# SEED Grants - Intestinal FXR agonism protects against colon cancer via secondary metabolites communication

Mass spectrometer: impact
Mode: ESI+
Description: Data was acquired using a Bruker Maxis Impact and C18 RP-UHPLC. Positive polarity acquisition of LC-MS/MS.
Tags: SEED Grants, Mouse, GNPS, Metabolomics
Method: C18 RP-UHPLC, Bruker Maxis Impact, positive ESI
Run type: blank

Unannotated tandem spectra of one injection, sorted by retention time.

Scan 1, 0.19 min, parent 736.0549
MZ:
131.0032,167.0220,311.0785,331.9590,622.0362,623.0242,644.0117,645.0146,656.0170,693.9695
Int.:
10,14,6,10,28,8,100,12,6,7

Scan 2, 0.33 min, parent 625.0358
MZ:
393.9706,413.9772,415.9734,475.9921,477.9904,540.0059,541.0098,558.0155,622.0282,623.0324
Int.:
3,2,2,2,6,15,4,5,100,35

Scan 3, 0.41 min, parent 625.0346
MZ:
393.9702,413.9763,455.9867,475.9946,477.9886,540.0055,541.0116,558.0140,622.0284,623.0317
Int.:
5,2,4,3,6,15,3,5,100,35

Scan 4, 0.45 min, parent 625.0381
MZ:
393.9696,413.9774,455.9871,475.9942,477.9871,540.0063,541.0080,558.0190,622.0287,623.0323
Int.:
3,3,3,3,5,12,4,4,100,33

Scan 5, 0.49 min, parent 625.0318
MZ:
393.9733,455.9902,475.9933,477.9910,540.0075,541.0089,558.0163,622.0288,623.0319
Int.:
3,3,4,6,13,3,4,100,31

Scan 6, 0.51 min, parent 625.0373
MZ:
393.9697,413.9759,415.9715,475.9939,477.9913,540.0083,541.0068,558.0149,622.0294,623.0311
Int.:
3,3,3,3,8,13,4,5,100,33

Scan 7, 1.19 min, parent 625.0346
MZ:
393.9704,413.9789,455.9899,475.9950,477.9899,540.0051,541.0094,558.0181,622.0288,623.0317
Int.:
3,3,2,3,5,14,5,5,100,36

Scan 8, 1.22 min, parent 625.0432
MZ:
393.9692,415.9729,455.9867,475.9944,477.9881,540.0063,541.0074,558.0187,622.0292,623.0334
Int.:
3,3,3,4,6,15,4,6,100,34

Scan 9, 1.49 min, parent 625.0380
MZ:
331.9554,393.9702,455.9864,475.9930,477.9889,540.0063,541.0112,558.0159,622.0286,623.0309
Int.:
2,4,3,3,6,13,5,5,100,36

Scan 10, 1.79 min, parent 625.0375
MZ:
393.9687,415.9738,455.9872,475.9928,477.9884,540.0069,541.0093,558.0167,622.0284,623.0304
Int.:
3,3,3,4,5,14,4,5,100,33

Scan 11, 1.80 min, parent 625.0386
MZ:
331.9544,393.9705,455.9867,475.9937,477.9893,540.0059,541.0068,558.0156,622.0284,623.0312
Int.:
3,4,4,3,5,13,3,4,100,35

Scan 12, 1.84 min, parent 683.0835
MZ:
256.9561,375.9081,386.8635,417.0552,477.9927,494.9630,543.0980,552.9657,622.0334,623.0339
Int.:
6,5,5,6,11,5,6,5,100,19

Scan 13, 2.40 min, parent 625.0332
MZ:
331.9547,393.9706,455.9873,475.9943,477.9903,540.0070,541.0082,558.0173,622.0296,623.0325
Int.:
3,3,3,4,5,12,4,6,100,29

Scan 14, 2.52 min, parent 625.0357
MZ:
331.9549,393.9686,455.9865,475.9913,477.9908,540.0064,541.0095,558.0173,622.0289,623.0320
Int.:
3,4,3,3,6,13,3,5,100,33

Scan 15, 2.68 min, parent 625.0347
MZ:
393.9730,413.9782,455.9886,475.9885,477.9864,540.0065,541.0117,558.0179,622.0283,623.0309
Int.:
4,3,3,2,6,14,4,6,100,33

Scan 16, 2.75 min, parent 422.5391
MZ:
131.0059,132.0014,149.0119,239.1138,247.9919,250.8529,268.9977,270.9762,285.0690,294.0437
Int.:
100,75,84,54,55,48,57,53,55,50

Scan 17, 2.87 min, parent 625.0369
MZ:
393.9691,413.9742,455.9853,475.9928,477.9898,540.0055,541.0096,558.0174,622.0292,623.0333
Int.:
4,3,4,3,5,17,5,5,100,36

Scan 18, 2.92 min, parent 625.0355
MZ:
393.9711,413.9773,455.9881,475.9968,477.9914,540.0057,541.0107,558.0160,622.0286,623.0316
Int.:
3,3,4,4,4,15,3,4,100,37

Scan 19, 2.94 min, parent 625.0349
MZ:
393.9699,455.9869,475.9950,477.9899,540.0050,541.0100,558.0140,622.0286,623.0328
Int.:
3,3,3,6,14,5,4,100,36

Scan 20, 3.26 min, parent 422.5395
MZ:
146.9990,149.0116,167.0228,171.0090,175.0322,228.9914,275.9827,288.9180,327.0349,371.9774
Int.:
47,68,100,35,52,35,43,38,36,36

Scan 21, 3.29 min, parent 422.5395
MZ:
149.0091,167.0231,221.0327,234.9203,267.9146,269.9449,272.9271,295.0047,367.1005,376.2249
Int.:
46,100,28,20,21,24,20,21,20,20

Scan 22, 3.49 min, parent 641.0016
MZ:
155.0811,175.0327,219.9625,340.8535,348.8809,379.9005,388.9029,450.9105,540.0080,602.0179
Int.:
54,88,64,55,63,69,75,55,82,100

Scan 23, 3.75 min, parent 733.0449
MZ:
116.9821,132.0059,187.1086,419.0222,582.0175,603.0162,622.0294,623.0214,632.8594,644.0042
Int.:
11,10,11,11,14,12,100,19,10,63

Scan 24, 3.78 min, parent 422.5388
MZ:
112.9917,125.9922,130.9975,157.0031,167.0225,220.9228,249.9747,313.2806,393.9855,395.9699
Int.:
64,70,78,51,100,49,59,51,66,70

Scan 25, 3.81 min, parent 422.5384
MZ:
105.0691,131.0002,149.0167,153.0418,156.0310,167.0244,185.9537,223.0301,285.9735,289.9495
Int.:
33,100,54,33,30,70,47,37,29,52

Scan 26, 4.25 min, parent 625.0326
MZ:
393.9712,413.9789,455.9878,475.9911,477.9883,540.0062,541.0104,558.0128,622.0280,623.0317
Int.:
4,2,4,3,5,13,4,4,100,32

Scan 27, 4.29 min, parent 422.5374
MZ:
149.0086,167.0204,169.0219,258.9790,262.8829,278.8587,290.9335,316.2629,366.1397,377.0108
Int.:
100,86,68,46,46,47,57,56,49,50

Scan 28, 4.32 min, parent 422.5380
MZ:
101.0224,131.0033,149.0105,164.0216,167.0212,242.0259,260.9542,267.9428,313.1034,340.1069
Int.:
33,100,87,33,79,31,36,36,33,32

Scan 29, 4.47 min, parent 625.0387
MZ:
393.9727,415.9723,455.9871,475.9923,477.9919,540.0059,541.0093,558.0167,622.0291,623.0318
Int.:
3,2,3,4,6,14,4,5,100,34

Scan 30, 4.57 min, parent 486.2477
MZ:
167.0349,175.0279,196.1099,197.1184,198.1205,215.0687,228.0627,252.9999,261.0287,392.9364
Int.:
5,5,14,100,13,5,5,5,5,5

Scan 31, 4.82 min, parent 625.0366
MZ:
393.9688,415.9720,455.9888,475.9966,477.9891,540.0063,541.0087,558.0143,622.0291,623.0320
Int.:
3,3,4,3,5,14,3,5,100,34

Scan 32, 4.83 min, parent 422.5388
MZ:
131.0001,149.0107,165.9705,167.0264,231.0103,290.9238,291.9349,310.9908,341.2188,413.9691
Int.:
94,80,33,100,27,27,31,28,27,36

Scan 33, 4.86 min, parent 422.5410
MZ:
112.9921,122.9988,131.0072,149.0100,151.0029,167.0221,228.9786,266.0749,287.0016,352.9553
Int.:
40,28,33,37,29,100,26,30,26,29

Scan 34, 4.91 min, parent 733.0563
MZ:
120.0815,131.0044,149.0149,167.0211,381.1915,552.8505,602.0259,622.0317,623.0363,644.0113
Int.:
15,21,16,32,15,20,16,100,20,26

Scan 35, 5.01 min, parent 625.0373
MZ:
393.9702,413.9778,455.9879,475.9932,477.9897,540.0061,541.0095,558.0151,622.0292,623.0313
Int.:
4,2,3,3,6,14,3,4,100,37

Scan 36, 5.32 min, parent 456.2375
MZ:
182.0975,183.1026,184.1051
Int.:
15,100,14

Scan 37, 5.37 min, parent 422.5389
MZ:
86.9759,131.0031,149.0107,185.0325,242.9460,287.9467,329.0041,331.9600,393.9739,413.9742
Int.:
19,23,100,26,23,26,22,20,30,19

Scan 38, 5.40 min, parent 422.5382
MZ:
98.9744,131.0002,132.9919,142.9997,149.0115,167.0222,208.9612,287.9406,292.9100,328.0128
Int.:
38,70,37,36,93,100,40,36,35,42

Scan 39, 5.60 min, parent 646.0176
MZ:
84.0824,187.1546,270.9856,317.1145,343.0447,366.0450,378.9995,403.0194,454.0564,644.0117
Int.:
10,8,9,7,8,7,8,14,8,100

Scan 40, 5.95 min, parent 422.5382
MZ:
112.9889,131.0009,149.0142,157.9938,173.0877,176.0283,269.9312,327.3205,329.9675,330.9848
Int.:
38,59,100,43,45,43,47,38,38,41

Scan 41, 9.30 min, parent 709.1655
MZ:
184.9826,190.9027,234.9466,306.0180,310.0749,355.0793,358.0733,361.0319,707.1721,709.1690
Int.:
5,6,5,5,5,5,5,5,100,53

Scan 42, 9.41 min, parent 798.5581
MZ:
157.1211,184.0752,190.9052,313.2022,331.2136,389.2523,448.2868,533.3224,621.4124,679.4791
Int.:
54,100,59,48,45,49,55,76,60,47

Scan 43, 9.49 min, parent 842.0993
MZ:
175.1322,233.1736,331.2040,447.2929,448.2940,505.3422,563.3718,621.4210,679.4544,737.5170
Int.:
34,47,40,100,38,62,35,53,38,42

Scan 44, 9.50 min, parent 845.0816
MZ:
117.0921,233.1779,285.8177,429.2838,447.2871,505.3264,563.3809,737.5090,795.5491,845.0907
Int.:
16,15,13,10,14,11,23,24,9,100

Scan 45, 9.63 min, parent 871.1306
MZ:
371.2349,389.2520,447.2892,505.3315,563.3787,621.4156,679.4595,737.5079,795.5475,853.5689
Int.:
53,70,81,67,63,72,61,100,49,50

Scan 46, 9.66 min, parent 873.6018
MZ:
233.1741,389.2481,447.3001,505.3333,621.4156,679.4542,680.4728,737.4988,854.5887,873.6010
Int.:
19,10,26,18,28,25,12,14,11,100

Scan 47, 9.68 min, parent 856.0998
MZ:
135.1030,157.1193,175.1309,447.2954,475.2855,505.3402,533.3317,621.4169,679.4617,707.4638
Int.:
50,57,66,50,76,48,87,49,42,100

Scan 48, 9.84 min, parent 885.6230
MZ:
117.0900,175.1302,258.1610,475.2870,505.3396,533.3248,534.3250,591.3700,622.4429,823.5425
Int.:
69,100,43,56,47,71,50,53,43,46

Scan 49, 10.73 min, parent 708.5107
MZ:
439.2053,495.2658,496.2752,551.3291,552.3340,607.3911,608.3959,663.4543,664.4557,706.1501
Int.:
14,100,17,86,36,98,31,49,22,14

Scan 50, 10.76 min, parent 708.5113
MZ:
439.2061,495.2667,496.2670,551.3268,552.3337,607.3897,608.3927,609.3965,663.4540,664.4530
Int.:
17,75,23,100,31,100,26,7,79,25

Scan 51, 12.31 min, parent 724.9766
MZ:
582.0170,602.0222,681.9550,683.9512,685.9524,701.9592,702.9641,703.9615,711.9556,713.9544
Int.:
10,7,14,22,9,100,18,47,16,6

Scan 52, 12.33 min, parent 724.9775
MZ:
582.0230,602.0223,681.9570,683.9499,685.9464,701.9618,702.9642,703.9589,711.9565,713.9584
Int.:
9,7,14,22,8,100,17,39,16,6

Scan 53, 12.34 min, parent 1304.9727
MZ:
683.9484,684.9532,685.9429,701.9615,702.9706,703.9574,704.9582,711.9536,713.9557,1304.9706
Int.:
20,3,5,100,14,45,4,10,4,19

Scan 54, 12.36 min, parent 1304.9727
MZ:
683.9488,684.9514,685.9465,701.9602,702.9627,703.9597,704.9634,711.9597,713.9553,1304.9668
Int.:
23,3,9,100,16,46,5,11,6,26
